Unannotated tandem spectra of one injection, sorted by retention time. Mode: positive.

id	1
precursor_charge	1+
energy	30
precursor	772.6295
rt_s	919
m/e	norm. int.
184.0733	1000
238.2528	90
250.2529	494
268.2637	50
574.5558	130
592.5665	44

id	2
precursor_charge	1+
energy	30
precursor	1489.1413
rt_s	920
m/e	norm. int.
184.0735	1000
591.5360	366
592.5342	451
593.5422	135
617.5504	378
618.5518	561
619.5579	227
711.0320	70
902.3426	79
1460.0115	92

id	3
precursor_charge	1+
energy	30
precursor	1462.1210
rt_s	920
m/e	norm. int.
184.0743	450
359.4431	328
434.3069	321
442.4887	341
491.3502	321
589.5580	1000
591.5369	804
617.5541	398

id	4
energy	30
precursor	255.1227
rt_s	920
m/e	norm. int.
62.2763	1000
228.9329	888

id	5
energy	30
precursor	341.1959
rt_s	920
m/e	norm. int.
61.8395	825
88.9767	865
152.9505	1000
175.5713	891

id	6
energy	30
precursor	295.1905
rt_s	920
m/e	norm. int.
73.6998	769
81.9660	764
89.5710	747
92.5442	769
95.7546	834
113.1108	1000
237.9704	825

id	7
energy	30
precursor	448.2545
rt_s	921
m/e	norm. int.
63.4211	589
88.1122	1000
108.5007	598
124.7076	559
149.2680	619
179.0722	538
441.5268	655

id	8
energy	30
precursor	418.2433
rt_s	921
m/e	norm. int.
54.9075	851
67.0606	843
86.0647	920
86.8654	1000
109.1380	853
219.0374	899
234.8287	857
249.7885	881
260.9209	955
283.9356	854

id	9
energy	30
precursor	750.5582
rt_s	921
m/e	norm. int.
88.1121	1000
120.9671	105
146.9810	165
225.1021	114
239.1205	154

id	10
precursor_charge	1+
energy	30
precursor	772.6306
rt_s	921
m/e	norm. int.
184.0732	1000
185.0764	116
236.2365	47
238.2529	75
250.2527	394
251.2570	217
574.5555	51
575.5591	94

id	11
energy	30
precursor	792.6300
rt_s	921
m/e	norm. int.
184.0733	1000
185.0767	340
186.0778	222

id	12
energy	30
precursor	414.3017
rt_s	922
m/e	norm. int.
55.2168	679
77.6206	709
90.8556	722
94.2079	799
119.0848	1000
234.6851	790
309.8478	772

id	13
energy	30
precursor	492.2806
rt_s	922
m/e	norm. int.
102.1275	1000
332.7185	727
427.0001	683
478.1544	839

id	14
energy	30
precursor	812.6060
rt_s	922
m/e	norm. int.
86.0962	229
146.9816	280
184.0733	122
606.5573	44
607.5594	49
628.5630	520
629.5666	1000
752.5536	319
753.5586	866

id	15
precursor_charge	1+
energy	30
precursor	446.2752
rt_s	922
m/e	norm. int.
52.7057	433
82.8086	542
88.1122	1000
117.7568	457
143.3441	549
147.9473	523
151.2025	509
189.7124	481

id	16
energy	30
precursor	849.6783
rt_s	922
m/e	norm. int.
184.0733	1000

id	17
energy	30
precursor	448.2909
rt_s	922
m/e	norm. int.
88.1123	1000
99.0434	333
111.9365	277
132.1363	300
338.7233	288
387.8650	346

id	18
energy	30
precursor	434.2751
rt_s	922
m/e	norm. int.
88.1119	1000
108.5683	747
128.7990	747
185.4745	805
233.5836	751
236.7393	851
248.3643	856
360.9192	816

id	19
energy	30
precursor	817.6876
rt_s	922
m/e	norm. int.
86.0963	68
184.0732	1000
185.0762	195
186.0780	129

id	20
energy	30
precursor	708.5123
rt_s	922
m/e	norm. int.
146.8366	175
156.8650	170
171.1540	171
439.2047	191
495.2674	822
509.9221	165
541.6072	162
551.3288	1000
607.3912	887
663.4543	298

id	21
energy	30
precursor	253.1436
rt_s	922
m/e	norm. int.
92.4238	1000
115.0761	958
180.9296	960

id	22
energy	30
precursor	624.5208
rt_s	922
m/e	norm. int.
166.1516	779
408.6035	780
513.8748	1000

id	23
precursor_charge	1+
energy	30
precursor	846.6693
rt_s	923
m/e	norm. int.
184.0733	1000
788.6158	92

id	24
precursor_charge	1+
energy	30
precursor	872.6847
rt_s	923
m/e	norm. int.
146.9812	108
184.0733	1000
212.2438	49
402.2232	52
685.9667	55
689.5482	314
813.5426	139
814.6454	67

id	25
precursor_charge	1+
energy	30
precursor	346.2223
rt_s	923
m/e	norm. int.
76.0353	928
151.1469	905
155.0248	1000
174.9850	895
204.2460	906
206.9716	851
210.0100	942
292.8383	919
322.7060	846
329.1248	968

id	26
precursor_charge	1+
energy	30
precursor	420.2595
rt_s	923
m/e	norm. int.
67.1357	1000
129.6176	872
324.3087	822

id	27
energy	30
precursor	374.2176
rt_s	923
m/e	norm. int.
63.9246	400
81.0833	425
88.1119	1000
334.4141	382
358.7996	442

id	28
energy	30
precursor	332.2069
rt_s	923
m/e	norm. int.
71.5862	823
79.5896	707
88.1122	1000
171.6534	732
243.4378	680

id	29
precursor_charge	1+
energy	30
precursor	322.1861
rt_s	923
m/e	norm. int.
52.3152	751
63.7203	879
75.9668	838
78.8301	966
87.7176	835
153.7165	1000
173.7813	786
207.6358	885
245.7501	868

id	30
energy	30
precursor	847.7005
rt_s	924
m/e	norm. int.
184.0732	1000
185.0779	71
789.6246	60

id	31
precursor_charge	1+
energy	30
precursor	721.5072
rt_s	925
m/e	norm. int.
129.9847	720
167.0282	908
299.0999	894
580.5435	1000

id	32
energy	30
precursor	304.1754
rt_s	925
m/e	norm. int.
99.0436	957
189.0182	907
190.7903	876
274.3347	1000

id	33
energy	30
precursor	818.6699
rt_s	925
m/e	norm. int.
86.0965	111
124.0427	104
145.0526	114
146.9815	137
184.0732	1000
185.0770	174
186.0774	131
196.0625	110
402.7700	109
473.1238	115

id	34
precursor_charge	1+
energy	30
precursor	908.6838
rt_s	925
m/e	norm. int.
144.9609	238
181.1290	228
184.0737	1000
203.8440	238

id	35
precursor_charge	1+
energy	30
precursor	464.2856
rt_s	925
m/e	norm. int.
59.0603	556
74.0963	1000
76.0950	418
88.1118	633
158.8901	442
225.9221	460

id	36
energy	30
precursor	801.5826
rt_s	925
m/e	norm. int.
86.0964	44
102.0915	52
184.0733	1000
185.0771	81
368.3532	42
801.5930	42

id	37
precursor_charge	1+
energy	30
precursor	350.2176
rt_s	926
m/e	norm. int.
52.3739	1000
79.7613	822

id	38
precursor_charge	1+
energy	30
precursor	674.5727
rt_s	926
m/e	norm. int.
91.2356	763
99.8256	803
103.3339	680
115.3215	812
205.1375	1000

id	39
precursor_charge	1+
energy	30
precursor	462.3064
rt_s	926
m/e	norm. int.
53.0354	359
59.0602	475
88.1121	1000
102.1280	831
213.1165	310
230.1992	380

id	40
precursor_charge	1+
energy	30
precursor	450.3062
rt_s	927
m/e	norm. int.
59.0603	588
60.0808	605
69.0697	367
88.1120	1000
201.1820	361
339.0138	329

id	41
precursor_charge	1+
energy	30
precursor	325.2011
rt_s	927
m/e	norm. int.
80.5571	981
86.0513	938
174.4150	1000

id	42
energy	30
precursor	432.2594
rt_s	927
m/e	norm. int.
88.1122	1000
159.0650	224
355.2868	265

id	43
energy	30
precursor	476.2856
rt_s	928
m/e	norm. int.
59.0602	410
88.1119	1000
102.1277	420
168.8775	331
402.1315	397

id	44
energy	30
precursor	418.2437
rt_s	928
m/e	norm. int.
68.9768	467
88.1120	1000
101.1301	474
186.8849	545
273.0092	479
286.8320	523

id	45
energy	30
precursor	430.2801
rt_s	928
m/e	norm. int.
59.0604	349
88.1124	1000
97.0642	343
102.1280	369

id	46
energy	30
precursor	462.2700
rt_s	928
m/e	norm. int.
59.0602	519
88.1121	1000
102.1279	593
369.0563	345

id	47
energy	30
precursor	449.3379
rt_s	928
m/e	norm. int.
59.0603	1000
88.1122	276
121.7006	139
232.9772	127

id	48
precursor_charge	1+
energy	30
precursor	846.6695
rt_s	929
m/e	norm. int.
184.0733	1000
788.6100	43

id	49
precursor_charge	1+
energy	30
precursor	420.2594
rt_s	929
m/e	norm. int.
59.0604	1000
88.1124	890
290.9206	760
331.0715	800

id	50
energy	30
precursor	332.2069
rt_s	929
m/e	norm. int.
55.7635	752
110.6935	964
140.2249	844
146.2740	829
169.0873	1000
190.2402	805
217.5226	788

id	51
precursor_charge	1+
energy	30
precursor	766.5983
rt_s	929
m/e	norm. int.
102.1281	1000
163.9858	637
184.0730	600
280.8423	717
319.1948	626
533.2814	802

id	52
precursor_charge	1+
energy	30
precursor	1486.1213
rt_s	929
m/e	norm. int.
166.8995	60
166.9184	57
184.0737	97
278.2769	64
337.2735	423
392.2918	153
617.5507	1000
1204.9165	69

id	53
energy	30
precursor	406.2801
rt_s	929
m/e	norm. int.
50.6011	741
55.5638	713
59.0604	872
59.7928	693
74.7208	699
80.4050	843
88.1118	1000
97.1906	717
255.1552	649

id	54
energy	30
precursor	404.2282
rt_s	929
m/e	norm. int.
54.6678	565
60.9457	481
63.2411	511
74.4452	433
78.8507	443
88.1124	1000
99.0437	453
121.4910	427

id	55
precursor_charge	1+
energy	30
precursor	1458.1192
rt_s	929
m/e	norm. int.
184.0740	207
337.2728	1000
338.2781	823
339.2800	278
392.2924	240
393.2977	163
394.2992	134

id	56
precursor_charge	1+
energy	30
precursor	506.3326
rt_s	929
m/e	norm. int.
88.1120	1000
94.2010	344
187.8942	364
401.8469	349

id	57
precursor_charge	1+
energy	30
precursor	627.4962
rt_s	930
m/e	norm. int.
135.3546	48
409.5300	57
563.3765	49
627.4951	1000

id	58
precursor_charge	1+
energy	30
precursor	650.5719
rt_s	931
m/e	norm. int.
184.0727	840
218.3596	912
261.4105	809
317.2259	1000

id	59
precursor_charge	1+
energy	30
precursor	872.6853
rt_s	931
m/e	norm. int.
104.0115	45
156.2834	58
158.8244	45
184.0732	1000
418.5849	50

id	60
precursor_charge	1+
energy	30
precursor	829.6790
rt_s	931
m/e	norm. int.
102.1275	1000
184.0740	452
337.2744	156
421.9422	140
499.8419	124

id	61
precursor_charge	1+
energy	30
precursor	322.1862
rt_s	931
m/e	norm. int.
62.9367	765
65.0784	853
65.3833	1000
115.6650	750
116.4437	969
139.9859	683

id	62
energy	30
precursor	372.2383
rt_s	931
m/e	norm. int.
59.0604	483
61.9459	280
88.1121	1000
117.9420	401

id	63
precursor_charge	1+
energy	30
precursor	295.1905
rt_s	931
m/e	norm. int.
57.4051	1000
59.3745	930
66.9553	802
91.9222	813
186.6654	803
192.3487	888

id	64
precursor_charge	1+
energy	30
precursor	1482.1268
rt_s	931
m/e	norm. int.
337.2745	648
338.2757	235
392.2920	252
613.5587	1000
614.5565	861

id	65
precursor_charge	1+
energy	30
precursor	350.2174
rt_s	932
m/e	norm. int.
54.9278	935
55.9163	953
136.1674	1000
200.2004	977
316.3181	898

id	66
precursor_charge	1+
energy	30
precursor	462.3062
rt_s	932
m/e	norm. int.
59.0604	471
88.1122	1000
97.1003	378
102.1275	372
167.9951	306
244.9786	355

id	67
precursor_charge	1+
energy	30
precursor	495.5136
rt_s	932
m/e	norm. int.
59.0604	1000
70.8898	415
88.1115	448
89.0596	745
194.1940	414
283.1773	514

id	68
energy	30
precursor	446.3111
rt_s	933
m/e	norm. int.
59.0601	397
60.9431	275
88.1121	1000
102.1273	451

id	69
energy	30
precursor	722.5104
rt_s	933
m/e	norm. int.
85.0574	431
168.5632	353
580.5365	630
581.5419	1000

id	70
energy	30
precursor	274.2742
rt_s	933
m/e	norm. int.
147.1142	103
161.9930	101
164.0938	100
221.1167	160
231.9098	109
234.0220	97
239.1283	237
274.2755	1000

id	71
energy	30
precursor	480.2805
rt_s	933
m/e	norm. int.
53.5790	315
88.1120	1000
90.4840	359
101.3013	345
115.6345	399
125.3040	288
330.0555	305

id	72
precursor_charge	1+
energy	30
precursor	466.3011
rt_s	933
m/e	norm. int.
70.9695	810
81.9154	982
97.0648	1000
155.1923	824

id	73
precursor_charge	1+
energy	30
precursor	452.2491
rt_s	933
m/e	norm. int.
55.9911	533
89.0597	685
105.1193	519
239.1487	1000

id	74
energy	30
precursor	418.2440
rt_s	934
m/e	norm. int.
56.9077	333
59.0602	544
72.9773	342
88.1120	1000
226.0868	386

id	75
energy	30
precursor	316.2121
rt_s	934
m/e	norm. int.
88.1122	1000
111.0445	676
150.1803	522
316.2136	840

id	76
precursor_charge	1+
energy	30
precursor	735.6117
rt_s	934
m/e	norm. int.
184.0733	15
404.4126	8
416.7855	8
675.5925	35
735.6108	1000

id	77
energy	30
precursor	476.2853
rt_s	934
m/e	norm. int.
59.0604	773
88.1117	1000
88.9600	491
211.8614	448
386.2127	484
444.3814	475

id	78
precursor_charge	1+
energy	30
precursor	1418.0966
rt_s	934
m/e	norm. int.
249.4756	710
798.6055	1000

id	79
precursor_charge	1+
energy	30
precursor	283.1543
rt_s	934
m/e	norm. int.
70.9451	871
113.1183	839
180.9748	914
267.7618	1000

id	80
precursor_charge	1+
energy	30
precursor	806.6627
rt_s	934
m/e	norm. int.
113.5625	236
158.8295	179
184.0730	1000
626.6049	330

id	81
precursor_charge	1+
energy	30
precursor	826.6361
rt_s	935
m/e	norm. int.
184.0733	768
826.6373	1000

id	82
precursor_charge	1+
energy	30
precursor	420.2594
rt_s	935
m/e	norm. int.
59.0605	1000
99.0441	720
113.0595	782
268.8763	592

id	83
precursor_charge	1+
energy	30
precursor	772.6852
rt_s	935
m/e	norm. int.
184.0733	1000
236.2383	142
246.9036	43
331.9194	45
574.5590	49

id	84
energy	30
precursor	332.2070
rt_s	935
m/e	norm. int.
79.1845	917
79.3567	1000
183.2827	855
183.4023	924
295.7438	910
306.0423	805
321.9427	912

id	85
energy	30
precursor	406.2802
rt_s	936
m/e	norm. int.
88.1117	1000
202.9582	614
237.7805	689
360.9942	839

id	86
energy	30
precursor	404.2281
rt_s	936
m/e	norm. int.
52.0000	300
74.0962	409
88.1120	1000
99.0441	403
139.9604	302

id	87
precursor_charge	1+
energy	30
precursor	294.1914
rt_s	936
m/e	norm. int.
61.1064	829
69.0450	886
94.9500	854
121.8263	872
230.7089	939
263.5652	1000

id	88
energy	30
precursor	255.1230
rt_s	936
m/e	norm. int.
85.6637	971
89.4018	1000

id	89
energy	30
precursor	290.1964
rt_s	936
m/e	norm. int.
80.4367	523
89.5335	476
127.0750	679
132.4071	583
132.6447	557
169.0861	1000

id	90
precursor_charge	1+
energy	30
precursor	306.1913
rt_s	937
m/e	norm. int.
58.2197	552
68.0889	590
68.3495	624
71.4504	583
85.5192	575
113.0597	1000
174.4524	660
194.9950	582
276.6085	596

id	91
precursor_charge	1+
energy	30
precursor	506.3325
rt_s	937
m/e	norm. int.
59.0604	290
68.0269	275
88.1120	1000
109.1273	280
370.0264	311

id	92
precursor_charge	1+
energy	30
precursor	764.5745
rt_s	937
m/e	norm. int.
102.1276	1000
184.0735	184
185.0756	81
743.7147	73

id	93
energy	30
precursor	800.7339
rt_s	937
m/e	norm. int.
88.1122	70
184.0525	45
184.0732	1000
185.0771	51
368.3539	64
631.5688	63

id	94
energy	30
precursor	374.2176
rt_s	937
m/e	norm. int.
59.0605	750
74.0966	1000
88.1120	896
145.9816	487
155.9977	553
285.0626	534
300.9884	524

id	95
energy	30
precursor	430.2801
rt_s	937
m/e	norm. int.
68.1968	313
88.1121	1000
102.4132	334
136.7988	312
153.1318	302
172.3942	405
305.7632	297

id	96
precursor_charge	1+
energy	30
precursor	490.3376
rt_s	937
m/e	norm. int.
88.1122	1000
99.0437	233
161.1647	237
366.0916	270

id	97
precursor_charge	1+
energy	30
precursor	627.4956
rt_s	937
m/e	norm. int.
67.8733	315
89.0597	868
91.6050	267
133.0862	1000

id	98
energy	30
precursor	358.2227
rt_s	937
m/e	norm. int.
53.9397	413
55.9915	365
56.9077	381
83.0011	406
88.1120	1000
270.0769	374

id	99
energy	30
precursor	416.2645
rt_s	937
m/e	norm. int.
59.0602	404
88.1119	1000
153.1526	283
304.9332	308
404.6655	307

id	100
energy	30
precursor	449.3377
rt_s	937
m/e	norm. int.
51.8621	113
59.0603	1000
70.5762	107
75.2147	125
88.1121	327
92.3435	140
100.3524	107
172.4177	114
228.7160	107
312.2329	117

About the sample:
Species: Caenorhabditis elegans
MS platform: Thermo Orbitrap ID-X Tribrid
Sample: material: whole worms (day 1 adults); method: positive mode lipidomics, C18; time: day 1 adult; medium: NGM plates with OP50, 51 mM NaCl; genotype: osm-8(dr170) ptr-23(dr180) double mutant; sample source: C.Elegans tissue
Study: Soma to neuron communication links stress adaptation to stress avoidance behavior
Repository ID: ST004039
